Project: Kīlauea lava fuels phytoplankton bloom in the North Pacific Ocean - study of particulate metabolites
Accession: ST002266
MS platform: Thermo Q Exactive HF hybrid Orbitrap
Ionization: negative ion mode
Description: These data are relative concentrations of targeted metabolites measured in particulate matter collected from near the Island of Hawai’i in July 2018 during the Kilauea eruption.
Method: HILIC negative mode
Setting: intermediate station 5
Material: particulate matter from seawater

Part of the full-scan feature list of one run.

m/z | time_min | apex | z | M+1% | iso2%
332.8600 | 8.49 | 1.7e5 | - | - | -
283.1306 | 8.49 | 1.6e5 | - | - | -
109.0397 | 8.50 | 1.5e5 | - | - | -
143.1069 | 8.52 | 1.7e5 | - | - | -
201.1129 | 8.52 | 8.9e4 | - | - | -
61.0043 | 8.52 | 8.1e4 | - | - | -
211.2819 | 8.52 | 6.4e4 | - | - | -
330.8621 | 8.53 | 1.7e5 | - | - | -
129.0912 | 8.55 | 7.9e4 | - | - | -
210.0593 | 8.56 | 2.4e5 | - | - | -
199.1700 | 8.56 | 9.0e4 | - | - | -
233.1547 | 8.56 | 8.8e4 | - | - | -
336.3279 | 8.56 | 7.6e4 | - | - | -
155.9996 | 8.58 | 8.5e4 | - | - | -
258.7826 | 8.59 | 1.1e5 | - | - | -
260.7810 | 8.59 | 8.4e4 | - | - | -
116.0707 | 8.59 | 7.5e4 | - | - | -
152.0346 | 8.59 | 6.5e4 | - | - | -
60.9674 | 8.61 | 1.6e5 | - | - | -
256.7849 | 8.61 | 7.7e4 | - | - | -
88.0029 | 8.61 | 6.3e4 | - | - | -
389.6695 | 8.62 | 2.2e5 | - | - | -
266.7416 | 8.62 | 8.7e4 | - | - | -
214.0806 | 8.64 | 3.1e5 | - | - | -
171.8471 | 8.64 | 2.9e5 | - | - | -
61.0268 | 8.64 | 1.7e5 | - | - | -
223.8937 | 8.64 | 1.1e5 | - | - | -
107.0353 | 8.65 | 2.1e5 | - | - | -
158.0076 | 8.65 | 1.9e5 | - | - | -
132.0557 | 8.65 | 1.5e5 | - | - | -
219.8977 | 8.67 | 1.2e5 | - | - | -
243.7657 | 8.67 | 9.3e4 | - | - | -
233.9321 | 8.67 | 9.2e4 | - | - | -
182.8399 | 8.69 | 1.3e5 | - | - | -
205.9006 | 8.70 | 1.2e5 | - | - | -
176.8491 | 8.72 | 2.4e5 | - | - | -
124.1209 | 8.72 | 1.8e5 | - | - | -
307.6779 | 8.72 | 1.5e5 | - | - | -
60.9568 | 8.73 | 2.1e5 | - | - | -
141.0007 | 8.73 | 1.7e5 | - | - | -
255.8820 | 8.73 | 1.1e5 | - | - | -
134.9809 | 8.73 | 1.0e5 | - | - | -
366.6470 | 8.75 | 1.4e5 | - | - | -
60.9735 | 8.75 | 1.2e5 | - | - | -
227.7620 | 8.76 | 1.7e5 | - | - | -
138.9065 | 8.76 | 1.5e5 | - | - | -
109.0397 | 8.76 | 9.7e4 | - | - | -
60.9664 | 8.78 | 2.2e5 | - | - | -
139.0157 | 8.78 | 1.2e5 | - | - | -
375.6052 | 8.78 | 9.9e4 | - | - | -
253.8839 | 8.80 | 1.1e5 | - | - | -
133.9842 | 8.80 | 8.4e4 | - | - | -
171.1383 | 8.80 | 7.6e4 | - | - | -
61.0027 | 8.81 | 2.9e5 | - | - | -
61.0269 | 8.81 | 2.1e5 | - | - | -
80.9022 | 8.81 | 1.9e5 | - | - | -
364.6487 | 8.81 | 1.2e5 | - | - | -
80.7286 | 8.81 | 1.1e5 | - | - | -
259.8144 | 8.81 | 7.4e4 | - | - | -
227.2015 | 8.84 | 6.7e4 | - | - | -
324.7254 | 8.86 | 1.9e5 | - | - | -
61.0273 | 8.86 | 1.6e5 | - | - | -
292.0052 | 8.87 | 2.0e5 | - | - | -
60.9571 | 8.87 | 1.7e5 | - | - | -
290.0072 | 8.87 | 1.5e5 | - | - | -
256.8159 | 8.87 | 1.3e5 | - | - | -
78.9047 | 8.87 | 1.3e5 | - | - | -
348.7069 | 8.89 | 1.6e5 | - | - | -
223.8938 | 8.89 | 1.1e5 | - | - | -
320.7295 | 8.90 | 3.3e5 | - | - | -
177.8690 | 8.90 | 1.4e5 | - | - | -
200.8227 | 8.92 | 3.1e5 | - | - | -
198.8248 | 8.92 | 1.6e5 | - | - | -
117.0396 | 8.92 | 1.6e5 | - | - | -
136.9085 | 8.92 | 1.3e5 | - | - | -
322.7274 | 8.93 | 3.5e5 | - | - | -
384.6434 | 8.93 | 2.6e5 | - | - | -
278.7165 | 8.93 | 2.4e5 | - | - | -
304.6807 | 8.93 | 2.3e5 | - | - | -
276.7186 | 8.93 | 8.2e4 | - | - | -
308.6764 | 8.93 | 7.0e4 | - | - | -
444.5611 | 8.95 | 2.1e5 | - | - | -
83.0239 | 8.95 | 2.0e5 | - | - | -
306.6787 | 8.95 | 1.9e5 | - | - | -
111.0190 | 8.95 | 7.8e4 | - | - | -
386.6413 | 8.97 | 1.9e5 | - | - | -
346.7088 | 8.97 | 1.6e5 | - | - | -
61.0103 | 8.97 | 1.3e5 | - | - | -
430.6312 | 8.97 | 9.0e4 | - | - | -
280.7145 | 8.98 | 2.4e5 | - | - | -
155.0012 | 8.98 | 1.3e5 | - | - | -
202.8205 | 9.00 | 1.5e5 | - | - | -
268.0718 | 9.00 | 1.1e5 | - | - | -
321.7304 | 9.00 | 1.0e5 | - | - | -
323.7284 | 9.01 | 1.1e5 | - | - | -
219.8979 | 9.01 | 9.3e4 | - | - | -
226.7608 | 9.03 | 3.3e5 | - | - | -
61.0086 | 9.03 | 1.1e5 | - | - | -
364.6486 | 9.03 | 7.9e4 | - | - | -
258.8138 | 9.06 | 2.5e5 | - | - | -
382.6455 | 9.06 | 1.6e5 | - | - | -
318.7317 | 9.06 | 1.3e5 | - | - | -
253.8840 | 9.06 | 1.1e5 | - | - | -
268.7400 | 9.06 | 1.1e5 | - | - | -
227.7627 | 9.09 | 1.4e5 | - | - | -
61.0170 | 9.11 | 3.3e5 | - | - | -
214.0808 | 9.11 | 2.4e5 | - | - | -
60.9671 | 9.11 | 1.8e5 | - | - | -
102.0549 | 9.11 | 1.1e5 | - | - | -
114.0550 | 9.11 | 1.1e5 | - | - | -
294.6913 | 9.12 | 2.9e5 | - | - | -
61.0270 | 9.12 | 1.9e5 | - | - | -
61.0359 | 9.12 | 1.8e5 | - | - | -
60.9741 | 9.12 | 1.1e5 | - | - | -
89.0233 | 9.12 | 8.9e4 | - | - | -
182.8400 | 9.12 | 8.4e4 | - | - | -
302.6819 | 9.15 | 2.9e5 | - | - | -
96.9837 | 9.15 | 8.2e4 | - | - | -
196.8974 | 9.15 | 7.1e4 | - | - | -
171.1384 | 9.15 | 6.7e4 | - | - | -
134.9809 | 9.17 | 1.4e5 | - | - | -
121.0990 | 9.17 | 1.1e5 | - | - | -
308.6769 | 9.17 | 9.7e4 | - | - | -
199.1699 | 9.17 | 7.9e4 | - | - | -
221.8957 | 9.18 | 2.0e5 | - | - | -
88.0029 | 9.18 | 8.4e4 | - | - | -
194.8998 | 9.18 | 7.4e4 | - | - | -
256.0865 | 9.20 | 1.7e5 | - | - | -
282.0850 | 9.20 | 1.3e5 | - | - | -
60.9769 | 9.20 | 1.1e5 | - | - | -
332.8601 | 9.20 | 9.0e4 | - | - | -
243.7659 | 9.21 | 9.0e4 | - | - | -
253.8839 | 9.21 | 8.2e4 | - | - | -
218.8963 | 9.21 | 7.1e4 | - | - | -
260.7810 | 9.21 | 6.6e4 | - | - | -
239.1402 | 9.24 | 9.8e4 | - | - | -
148.1124 | 9.24 | 6.8e4 | - | - | -
255.8819 | 9.24 | 6.5e4 | - | - | -
83.0239 | 9.26 | 1.7e5 | - | - | -
109.0397 | 9.26 | 1.2e5 | - | - | -
115.0391 | 9.26 | 8.0e4 | - | - | -
140.9648 | 9.26 | 7.5e4 | - | - | -
206.9523 | 9.28 | 1.5e5 | - | - | -
258.7826 | 9.28 | 1.1e5 | - | - | -
78.9657 | 9.28 | 9.3e4 | - | - | -
150.9375 | 9.28 | 5.3e4 | - | - | -
133.0174 | 9.28 | 5.2e4 | - | - | -
201.1128 | 9.29 | 1.7e5 | - | - | -
268.0716 | 9.29 | 1.6e5 | - | - | -
160.9786 | 9.29 | 1.1e5 | - | - | -
256.7847 | 9.29 | 9.9e4 | - | - | -
266.7417 | 9.29 | 5.9e4 | - | - | -
117.0397 | 9.31 | 1.6e5 | - | - | -
61.0091 | 9.31 | 1.1e5 | - | - | -
560.8764 | 9.31 | 9.2e4 | - | - | -
85.9985 | 9.31 | 8.3e4 | - | - | -
61.0028 | 9.32 | 1.6e5 | - | - | -
227.7590 | 9.32 | 1.2e5 | - | - | -
61.0083 | 9.32 | 1.1e5 | - | - | -
104.9852 | 9.32 | 1.0e5 | - | - | -
169.0977 | 9.32 | 8.0e4 | - | - | -
61.0367 | 9.32 | 7.9e4 | - | - | -
130.9827 | 9.32 | 7.7e4 | - | - | -
134.9810 | 9.34 | 2.2e5 | - | - | -
60.9759 | 9.34 | 8.3e4 | - | - | -
103.9885 | 9.35 | 7.8e4 | - | - | -
148.9611 | 9.37 | 2.7e5 | - | - | -
134.9597 | 9.37 | 2.4e5 | - | - | -
155.9997 | 9.37 | 1.2e5 | - | - | -
191.9753 | 9.37 | 1.1e5 | - | - | -
283.6376 | 9.37 | 8.9e4 | - | - | -
61.0271 | 9.38 | 1.9e5 | - | - | -
133.9843 | 9.38 | 1.8e5 | - | - | -
257.7340 | 9.38 | 1.7e5 | - | - | -
102.0549 | 9.38 | 9.7e4 | - | - | -
228.0703 | 9.38 | 5.7e4 | - | - | -
116.9490 | 9.38 | 5.6e4 | - | - | -
190.9746 | 9.40 | 2.4e5 | - | - | -
259.7319 | 9.40 | 1.8e5 | - | - | -
173.0814 | 9.40 | 9.8e4 | - | - | -
111.0190 | 9.40 | 8.3e4 | - | - | -
129.0912 | 9.40 | 8.1e4 | - | - | -
192.9720 | 9.41 | 1.2e5 | - | - | -
72.9920 | 9.41 | 7.3e4 | - | - | -
136.9572 | 9.41 | 6.9e4 | - | - | -
98.0237 | 9.41 | 6.1e4 | - | - | -
165.0187 | 9.43 | 1.7e5 | - | - | -
213.7837 | 9.43 | 1.7e5 | - | - | -
215.7814 | 9.43 | 1.3e5 | - | - | -
77.9685 | 9.43 | 1.0e5 | - | - | -
211.7863 | 9.43 | 9.0e4 | - | - | -
194.9055 | 9.44 | 2.4e5 | - | - | -
176.8168 | 9.44 | 1.7e5 | - | - | -
127.8964 | 9.44 | 1.5e5 | - | - | -
60.9741 | 9.44 | 1.0e5 | - | - | -
117.9277 | 9.44 | 8.7e4 | - | - | -
125.8992 | 9.46 | 3.0e5 | - | - | -
414.1639 | 9.46 | 1.8e5 | - | - | -
180.8124 | 9.46 | 1.3e5 | - | - | -
170.9963 | 9.46 | 1.1e5 | - | - | -
